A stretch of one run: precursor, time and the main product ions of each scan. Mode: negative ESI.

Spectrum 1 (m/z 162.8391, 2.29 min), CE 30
moz: [59.0137, 73.0295, 74.0328, 91.0551, 119.0502, 162.8390]
i: [11, 13, 9, 10, 7, 999]

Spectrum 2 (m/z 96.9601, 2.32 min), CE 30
moz: [78.9590, 96.9600]
i: [294, 999]

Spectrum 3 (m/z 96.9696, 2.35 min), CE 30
moz: [78.9590, 96.9694]
i: [905, 999]

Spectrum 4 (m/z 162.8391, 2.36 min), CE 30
moz: [59.0137, 73.0294, 74.0328, 91.0553, 119.0503, 162.8390]
i: [13, 13, 12, 10, 6, 999]

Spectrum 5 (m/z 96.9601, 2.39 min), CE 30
moz: [78.9590, 96.9603]
i: [330, 999]

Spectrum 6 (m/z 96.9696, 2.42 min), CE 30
moz: [78.9590, 96.9694]
i: [854, 999]

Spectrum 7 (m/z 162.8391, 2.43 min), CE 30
moz: [59.0138, 73.0296, 74.0329, 91.0554, 119.0504, 162.8391]
i: [13, 15, 11, 11, 6, 999]

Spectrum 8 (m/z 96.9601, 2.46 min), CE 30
moz: [78.9590, 96.9603]
i: [315, 999]

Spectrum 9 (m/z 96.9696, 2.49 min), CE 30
moz: [78.9590, 96.9696]
i: [895, 999]

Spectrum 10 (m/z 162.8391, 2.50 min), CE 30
moz: [59.0138, 73.0296, 74.0327, 91.0553, 119.0500, 162.8391]
i: [11, 11, 9, 9, 5, 999]

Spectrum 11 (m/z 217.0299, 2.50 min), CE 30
moz: [123.8887, 127.8706, 173.0936, 178.9210, 180.9173, 187.1093]
i: [247, 775, 888, 548, 557, 999]

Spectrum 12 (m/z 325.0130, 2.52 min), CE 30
moz: [169.9912, 237.0329, 280.9835, 281.0233]
i: [84, 236, 43, 999]

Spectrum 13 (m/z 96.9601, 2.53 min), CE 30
moz: [78.9590, 96.9601]
i: [315, 999]

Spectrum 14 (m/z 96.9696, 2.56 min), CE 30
moz: [78.9590, 96.9694]
i: [872, 999]

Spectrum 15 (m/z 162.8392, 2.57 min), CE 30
moz: [59.0138, 73.0295, 74.0326, 91.0556, 162.8391]
i: [8, 11, 7, 9, 999]

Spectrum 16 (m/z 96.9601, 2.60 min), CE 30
moz: [78.9590, 96.9601]
i: [336, 999]

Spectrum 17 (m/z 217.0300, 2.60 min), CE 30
moz: [52.0624, 127.8702, 173.0935, 178.9204, 180.9184, 187.1096]
i: [252, 999, 703, 303, 390, 675]

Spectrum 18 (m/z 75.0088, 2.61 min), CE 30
moz: [72.9932, 75.0087]
i: [17, 999]

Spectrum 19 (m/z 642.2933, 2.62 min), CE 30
moz: [127.0511, 242.1510, 313.1875, 396.1864, 480.1964, 493.2025, 551.2702, 578.2944, 579.2944, 582.2278, 598.2638, 612.2461, 627.2678, 642.2915]
i: [71, 101, 48, 49, 79, 215, 256, 999, 78, 51, 66, 59, 356, 526]

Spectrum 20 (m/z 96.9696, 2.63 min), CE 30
moz: [78.9590, 96.9696]
i: [923, 999]

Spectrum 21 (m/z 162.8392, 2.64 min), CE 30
moz: [59.0138, 73.0295, 74.0328, 91.0553, 119.0507, 162.8391]
i: [11, 12, 9, 13, 6, 999]

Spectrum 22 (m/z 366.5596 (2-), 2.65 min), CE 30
moz: [78.9590, 87.0568, 110.0254, 134.0477, 158.9256, 180.0667, 184.0731, 195.0455, 233.0111, 233.5123, 260.0568, 272.9601, 307.0973, 325.1083, 328.0459, 331.0940, 346.0570, 348.1192, 366.5593, 387.0628, 405.0733, 426.4159]
i: [457, 81, 119, 74, 104, 71, 73, 417, 999, 123, 164, 143, 98, 460, 77, 117, 285, 110, 174, 123, 80, 65]

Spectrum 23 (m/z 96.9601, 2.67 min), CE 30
moz: [78.9590, 96.9601]
i: [351, 999]

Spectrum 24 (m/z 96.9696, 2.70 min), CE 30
moz: [78.9590, 96.9696]
i: [921, 999]

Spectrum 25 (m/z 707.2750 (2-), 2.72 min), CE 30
moz: [157.2974, 337.1160, 353.1461, 372.1545, 522.1985, 556.2372, 566.1855, 567.1920, 596.2252, 654.2375, 654.7415, 724.2917, 742.2994, 743.3088]
i: [63, 100, 92, 133, 85, 187, 658, 135, 147, 385, 111, 309, 999, 234]

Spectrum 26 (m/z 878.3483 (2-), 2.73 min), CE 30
moz: [542.2184, 582.2137, 612.2303, 710.2731, 728.2867, 729.2878, 758.2966, 822.3404, 822.8381, 837.8486, 846.8204, 854.3365, 854.8391, 855.3409, 869.3464, 869.8417, 870.3495, 916.3916, 917.3914, 980.3871, 981.3933, 982.3931]
i: [123, 209, 142, 277, 999, 448, 206, 512, 342, 109, 110, 754, 727, 433, 225, 286, 157, 588, 254, 928, 482, 127]

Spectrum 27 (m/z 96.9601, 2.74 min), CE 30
moz: [78.9590, 96.9601]
i: [360, 999]

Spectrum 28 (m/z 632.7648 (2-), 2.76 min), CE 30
moz: [144.0778, 170.0570, 239.1158, 241.1309, 257.1248, 258.1069, 278.0785, 354.1418, 369.1893, 370.1922, 390.1430, 408.1538, 466.2054, 511.2892, 512.2911, 523.1790, 524.1808, 568.2781, 706.3334]
i: [41, 108, 46, 145, 235, 146, 59, 62, 719, 101, 47, 96, 77, 48, 111, 999, 135, 68, 65]

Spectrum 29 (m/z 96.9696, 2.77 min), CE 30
moz: [78.9590, 96.9696]
i: [964, 999]

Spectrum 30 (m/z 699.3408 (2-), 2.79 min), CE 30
moz: [185.0573, 267.1464, 268.0569, 285.1574, 341.1573, 356.1946, 357.1771, 414.2025, 537.7000, 538.2033, 555.7798, 584.2941, 584.7998, 612.3132, 655.2751, 677.3224, 677.8295, 681.3323, 699.3444, 807.3466, 1076.4081, 1077.4105]
i: [81, 159, 88, 181, 195, 57, 113, 44, 78, 48, 51, 51, 47, 47, 52, 92, 84, 160, 999, 78, 108, 52]

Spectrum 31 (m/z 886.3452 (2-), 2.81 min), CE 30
moz: [582.2167, 612.2264, 710.2762, 728.2863, 729.2896, 758.3008, 769.3088, 853.8347, 862.3361, 862.8342, 863.3397, 868.3400, 868.8464, 871.3406, 871.8439, 877.3414, 877.8455, 916.4037, 996.3854, 997.3877, 1013.4095, 1014.4091]
i: [117, 72, 144, 542, 112, 83, 59, 72, 688, 441, 76, 67, 58, 73, 73, 179, 179, 57, 999, 324, 96, 104]

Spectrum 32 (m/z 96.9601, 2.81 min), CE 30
moz: [78.9590, 96.9601]
i: [387, 999]

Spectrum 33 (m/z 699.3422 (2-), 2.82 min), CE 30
moz: [185.0566, 223.1196, 226.9429, 267.1466, 268.0575, 280.1415, 284.1355, 285.1571, 324.1313, 341.1573, 356.1936, 357.1778, 414.1996, 529.2385, 537.6999, 582.2862, 584.2898, 624.3107, 657.3244, 681.3345, 682.3259, 699.3430]
i: [37, 15, 15, 30, 19, 14, 38, 28, 19, 210, 52, 115, 48, 40, 16, 50, 14, 22, 21, 131, 38, 999]

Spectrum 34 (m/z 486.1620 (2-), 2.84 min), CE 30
moz: [110.0250, 127.0516, 128.0354, 145.0624, 184.0740, 197.0581, 226.9381, 238.0825, 256.0960, 357.1771, 384.1527, 398.1700, 452.1799, 513.1949, 600.2277, 729.2877, 845.3391, 863.3480, 864.3557, 875.3498, 893.3652, 894.3678]
i: [178, 334, 999, 533, 147, 207, 174, 500, 219, 191, 843, 302, 448, 332, 195, 151, 300, 490, 238, 379, 955, 606]

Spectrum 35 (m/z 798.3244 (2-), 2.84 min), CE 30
moz: [310.1036, 337.1158, 368.1572, 452.1423, 453.1450, 464.1418, 482.1526, 483.1503, 550.2301, 567.2645, 758.8069, 759.3094, 773.8095, 774.3119, 774.8174, 788.8246, 789.3101, 1065.4719, 1066.4746, 1067.4701, 1095.4819, 1096.4825]
i: [47, 84, 76, 999, 186, 70, 140, 46, 48, 96, 185, 110, 157, 158, 67, 57, 51, 546, 320, 81, 280, 151]

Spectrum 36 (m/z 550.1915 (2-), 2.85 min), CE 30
moz: [127.0515, 128.0353, 145.0619, 226.9579, 238.0836, 366.1421, 384.1534, 494.2008, 512.2115, 513.2095, 530.2213, 623.2422, 641.2502, 642.2524, 728.2787, 973.4038, 991.4142, 992.4166, 1003.4146, 1004.4279, 1021.4205, 1022.4173]
i: [152, 457, 246, 117, 414, 172, 165, 97, 999, 211, 141, 120, 422, 110, 161, 136, 462, 159, 388, 232, 770, 439]

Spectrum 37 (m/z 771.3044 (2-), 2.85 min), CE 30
moz: [185.0572, 315.1318, 485.2016, 500.2096, 556.2370, 596.2328, 614.2479, 625.2388, 694.2439, 695.2468, 709.2665, 711.2704, 718.2727, 718.7739, 724.2913, 725.2906, 727.2769, 738.2699, 740.2859, 740.7866, 742.3010, 743.3035]
i: [57, 73, 90, 99, 121, 198, 69, 129, 999, 231, 91, 72, 758, 419, 269, 78, 96, 264, 268, 177, 766, 201]

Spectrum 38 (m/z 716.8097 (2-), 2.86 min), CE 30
moz: [186.0885, 296.1357, 314.1470, 315.1513, 394.6653, 509.2404, 529.2159, 529.7173, 541.7148, 550.2267, 550.7276, 559.2332, 679.3087, 707.8018, 708.3137, 716.8096, 790.3372, 982.4435, 1026.4303, 1084.4335, 1101.4602, 1102.4633]
i: [334, 42, 527, 47, 47, 55, 132, 64, 86, 999, 501, 73, 77, 51, 59, 91, 80, 53, 53, 53, 543, 241]

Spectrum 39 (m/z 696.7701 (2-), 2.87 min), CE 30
moz: [153.0304, 227.1159, 250.0471, 256.0950, 265.1310, 268.0581, 283.1411, 393.1882, 411.2000, 412.1939, 597.2646, 651.2715, 662.2473, 677.2538, 678.2552, 679.2701, 680.2687, 694.2827, 695.2668, 748.2940]
i: [86, 43, 217, 40, 55, 57, 145, 98, 561, 114, 51, 43, 44, 999, 337, 65, 67, 56, 85, 61]

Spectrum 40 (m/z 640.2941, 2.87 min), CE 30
moz: [78.9590, 96.9696, 128.0354, 355.1624, 414.2000, 466.1949, 640.3007]
i: [999, 342, 78, 214, 41, 44, 485]

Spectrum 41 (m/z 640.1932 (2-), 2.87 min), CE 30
moz: [173.0934, 241.0840, 242.1153, 355.1620, 412.1835, 954.3799, 998.4086, 1023.4084, 1029.4069, 1041.4230, 1042.4070, 1059.4274, 1060.4276, 1067.4127, 1073.4415, 1085.4359, 1086.4310, 1103.4501, 1104.4521, 1183.4146, 1201.4297, 1202.4260]
i: [157, 133, 149, 925, 238, 140, 208, 146, 210, 448, 294, 619, 314, 155, 185, 395, 370, 999, 499, 142, 434, 238]

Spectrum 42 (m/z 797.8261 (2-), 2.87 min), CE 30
moz: [186.0890, 314.1469, 386.1690, 452.1414, 453.1451, 550.2265, 550.7270, 707.8015, 716.8160, 743.8146, 752.3403, 753.3420, 754.3483, 758.8075, 759.3082, 773.8166, 779.3343, 1065.4673, 1066.4753, 1095.4893, 1101.4585, 1102.4637]
i: [200, 366, 162, 643, 122, 885, 273, 114, 159, 114, 95, 999, 108, 157, 133, 157, 156, 402, 189, 199, 597, 206]

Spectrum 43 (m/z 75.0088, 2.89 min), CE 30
moz: [47.0139, 72.9932, 75.0087]
i: [6, 14, 999]

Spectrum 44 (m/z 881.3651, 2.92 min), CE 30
moz: [97.9314, 128.0354, 185.0569, 253.0839, 283.1407, 296.0889, 314.1008, 437.2142, 509.2365, 548.2513, 557.2222, 565.2729, 566.2572, 623.2804, 677.2898, 695.3008, 734.3126, 752.3237, 845.3393, 863.3570, 864.3665, 881.3663]
i: [41, 782, 418, 38, 60, 79, 53, 217, 187, 44, 63, 42, 279, 76, 229, 102, 52, 45, 54, 324, 43, 999]

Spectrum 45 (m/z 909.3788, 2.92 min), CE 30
moz: [101.0444, 153.0674, 187.0727, 282.1096, 341.1458, 451.1735, 493.2050, 521.2365, 585.2351, 690.3184, 721.2940, 762.3484, 818.3555, 845.3798, 846.3824, 894.3546, 909.3793]
i: [43, 54, 69, 45, 130, 48, 56, 106, 125, 55, 61, 44, 132, 999, 72, 239, 906]

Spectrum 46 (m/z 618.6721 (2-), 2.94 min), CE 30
moz: [225.0517, 754.3056, 798.3282, 799.3218, 816.3360, 817.3397, 896.3110, 897.3088, 914.3332, 915.3354, 998.3810, 1012.3423, 1024.3909, 1025.3739, 1042.3959, 1043.3923, 1060.4114, 1061.4050, 1140.3722, 1141.3789, 1158.3827, 1159.3823]
i: [800, 145, 379, 141, 295, 138, 260, 180, 345, 183, 300, 285, 332, 444, 999, 586, 918, 406, 321, 244, 705, 314]

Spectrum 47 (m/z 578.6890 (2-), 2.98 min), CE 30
moz: [126.0195, 127.0515, 128.0353, 145.0618, 146.0457, 225.0517, 404.1943, 432.1873, 450.1988, 535.2545, 772.3124, 786.3293, 798.3329, 799.3185, 816.3322, 817.3367, 834.3522, 914.3190, 1042.3967, 1043.3911, 1060.4058, 1061.4116]
i: [258, 89, 999, 156, 200, 657, 92, 174, 689, 90, 85, 78, 139, 159, 333, 129, 114, 139, 121, 88, 205, 125]

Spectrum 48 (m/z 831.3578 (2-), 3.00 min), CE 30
moz: [170.0938, 185.0564, 469.2076, 629.2622, 629.7646, 701.7876, 750.3235, 772.3262, 772.8216, 778.3279, 778.8203, 787.3287, 787.8333, 794.3435, 794.8363, 800.3384, 800.8402, 809.3427, 809.8454, 813.3653, 1018.4340, 1259.5269]
i: [90, 200, 161, 248, 130, 89, 87, 999, 551, 187, 230, 523, 380, 426, 405, 181, 184, 722, 546, 82, 74, 120]

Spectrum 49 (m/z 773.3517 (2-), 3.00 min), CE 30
moz: [185.0928, 201.1358, 410.2045, 521.7336, 522.2361, 550.2448, 550.7459, 563.2357, 563.7366, 585.7634, 586.2635, 605.7554, 654.7676, 663.2742, 663.7745, 664.2720, 764.3465, 764.8456, 959.4160, 1087.4855, 1327.5554, 1328.5599]
i: [137, 260, 162, 126, 60, 275, 131, 146, 84, 392, 168, 89, 58, 999, 626, 79, 484, 345, 67, 60, 122, 53]

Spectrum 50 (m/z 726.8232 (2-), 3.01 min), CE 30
moz: [187.0731, 243.1109, 468.2119, 525.2357, 539.2484, 540.2507, 553.7498, 560.7559, 561.2568, 589.2681, 589.7684, 611.7761, 612.2780, 654.7930, 655.2983, 702.8137, 703.3116, 711.8167, 712.3179, 866.3702, 1051.4767, 1122.5201]
i: [108, 80, 78, 110, 282, 74, 68, 491, 215, 144, 74, 172, 102, 130, 70, 115, 122, 999, 504, 77, 75, 147]

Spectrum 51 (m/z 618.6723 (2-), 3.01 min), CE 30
moz: [225.0523, 298.1400, 414.2255, 544.2365, 556.2390, 574.2463, 575.2517, 588.2667, 600.2630, 601.2534, 896.3077, 914.3335, 1024.3839, 1025.3712, 1042.3943, 1043.3995, 1060.4098, 1061.4103, 1140.3783, 1141.3677, 1158.3842, 1159.3892]
i: [376, 507, 157, 315, 220, 999, 278, 149, 278, 144, 199, 165, 170, 166, 522, 358, 452, 304, 234, 139, 370, 150]

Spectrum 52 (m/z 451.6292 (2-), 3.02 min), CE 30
moz: [96.9696, 116.0718, 128.0353, 214.0545, 227.1024, 371.1596, 421.1738, 544.2288, 663.2272, 707.2486, 725.2635, 742.2924, 745.2416, 771.2497, 789.2596, 806.2858]
i: [999, 158, 239, 48, 126, 41, 44, 42, 59, 42, 71, 46, 47, 45, 79, 60]

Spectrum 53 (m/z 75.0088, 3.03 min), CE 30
moz: [47.0139, 72.9930, 75.0087]
i: [7, 16, 999]

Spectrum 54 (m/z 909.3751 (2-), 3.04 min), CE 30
moz: [323.1360, 622.2491, 627.2681, 733.2823, 856.3657, 862.3701, 862.8685, 868.3721, 868.8682, 877.3768, 877.8757, 888.3633, 888.8637, 894.3705, 894.8668, 900.3746, 900.8679, 901.8640, 902.3626, 909.3677, 1191.5409, 1255.5380]
i: [249, 64, 67, 84, 79, 103, 82, 78, 76, 606, 527, 86, 74, 108, 89, 115, 144, 124, 77, 999, 89, 115]

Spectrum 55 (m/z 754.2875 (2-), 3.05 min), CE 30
moz: [167.0465, 261.0919, 264.0984, 323.1364, 506.2245, 524.2316, 527.6973, 621.7392, 622.2432, 646.2554, 685.2878, 685.7880, 700.2894, 700.7930, 710.3182, 736.3822, 745.2863, 746.7794, 747.2800, 754.2806, 945.3517, 1056.3936]
i: [169, 197, 351, 716, 733, 262, 233, 207, 251, 156, 541, 356, 456, 233, 195, 496, 216, 298, 277, 999, 336, 235]

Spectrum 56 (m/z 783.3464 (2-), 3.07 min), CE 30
moz: [243.1111, 258.1129, 541.2625, 581.7624, 617.2792, 617.7800, 645.7892, 646.2911, 652.2964, 668.3000, 668.8010, 711.3206, 711.8207, 747.3324, 759.3337, 759.8337, 768.3413, 768.8418, 769.3404, 1164.5168, 1235.5654, 1236.5653]
i: [63, 53, 149, 119, 587, 233, 162, 98, 90, 156, 92, 143, 79, 91, 85, 90, 999, 652, 89, 61, 102, 59]

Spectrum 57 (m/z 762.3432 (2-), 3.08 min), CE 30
moz: [243.1101, 539.2466, 560.7546, 596.2739, 596.7751, 610.2846, 611.2867, 617.2676, 624.7853, 625.2870, 647.2953, 647.7963, 690.3146, 690.8141, 726.3250, 732.2972, 738.3311, 738.8289, 747.3363, 747.8360, 866.3784, 1193.5603]
i: [78, 146, 113, 502, 244, 362, 63, 63, 155, 79, 193, 115, 132, 78, 65, 144, 171, 125, 999, 673, 80, 115]

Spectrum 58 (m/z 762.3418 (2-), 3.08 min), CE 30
moz: [243.1104, 258.1091, 539.2456, 561.2574, 596.2739, 596.7756, 597.2759, 610.2839, 611.2872, 625.2861, 625.7911, 647.2986, 647.7977, 648.2972, 690.8151, 738.8317, 739.3281, 747.3381, 747.8370, 748.3373, 748.8375, 1194.5587]
i: [92, 73, 117, 96, 239, 510, 149, 294, 174, 150, 70, 71, 183, 95, 143, 190, 126, 208, 999, 470, 133, 125]

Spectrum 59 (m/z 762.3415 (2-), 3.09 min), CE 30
moz: [243.1098, 496.2321, 539.2461, 560.7543, 596.2744, 596.7751, 610.2849, 611.2884, 624.7852, 625.2861, 647.2962, 647.7965, 690.3137, 690.8147, 726.3315, 738.3303, 738.8282, 747.3364, 747.8361, 762.3326, 866.3759, 1193.5531]
i: [75, 54, 109, 93, 475, 187, 301, 62, 130, 97, 200, 102, 124, 84, 62, 148, 166, 999, 553, 68, 82, 125]

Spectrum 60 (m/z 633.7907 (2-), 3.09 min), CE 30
moz: [242.1153, 258.1096, 382.1852, 460.7162, 510.2437, 524.7502, 533.7511, 539.2482, 560.7557, 561.2562, 589.2661, 596.2744, 610.2847, 611.2855, 612.7787, 615.2681, 616.2702, 624.7866, 625.2838, 633.7905, 639.2873, 798.3669]
i: [119, 199, 116, 95, 146, 118, 216, 266, 423, 188, 132, 271, 724, 196, 125, 169, 156, 610, 348, 999, 124, 144]

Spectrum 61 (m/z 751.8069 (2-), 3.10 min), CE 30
moz: [167.0466, 185.0935, 264.0988, 323.1358, 503.2007, 597.2480, 597.7407, 645.7640, 708.2949, 720.7896, 721.2874, 729.7932, 730.2949, 733.2795, 742.8008, 751.8063, 896.3766, 897.3738, 940.4028, 1007.4062, 1008.4095, 1051.4343]
i: [90, 94, 140, 284, 183, 279, 93, 110, 105, 78, 66, 999, 700, 68, 91, 448, 226, 80, 96, 156, 73, 80]

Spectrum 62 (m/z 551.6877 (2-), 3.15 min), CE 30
moz: [116.0718, 128.0353, 172.1091, 216.1346, 227.1035, 477.2064, 478.1963, 663.2277, 681.2328, 707.2569, 725.2623, 727.2272, 771.2532, 789.2576, 790.2594, 869.2211, 942.4053, 943.4055, 988.3833, 1006.4119, 1007.4171, 1024.4077]
i: [152, 465, 999, 126, 317, 120, 134, 112, 118, 193, 216, 143, 250, 254, 115, 121, 246, 141, 145, 342, 162, 129]

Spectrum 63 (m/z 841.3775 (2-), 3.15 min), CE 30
moz: [227.1149, 242.1144, 252.1354, 397.1842, 492.2086, 496.2526, 509.2350, 519.2583, 536.2836, 650.3268, 651.3287, 680.3328, 823.3578, 826.3690, 826.8728, 841.3751, 865.3846, 958.4271, 984.4066, 985.4092, 986.4119, 1002.4193]
i: [108, 70, 127, 210, 129, 105, 80, 56, 53, 534, 178, 69, 84, 79, 71, 387, 53, 72, 999, 487, 109, 110]

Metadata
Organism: Lacticaseibacillus casei
MS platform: Thermo Orbitrap Exploris 120
Sample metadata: medium: MRS; dose: 1.5 mM; method: negative ion mode, reversed phase; treatment: hydrogen peroxide oxidative stress; material: bacterial cells; genotype: evolved strain; time: 2 hours
Project: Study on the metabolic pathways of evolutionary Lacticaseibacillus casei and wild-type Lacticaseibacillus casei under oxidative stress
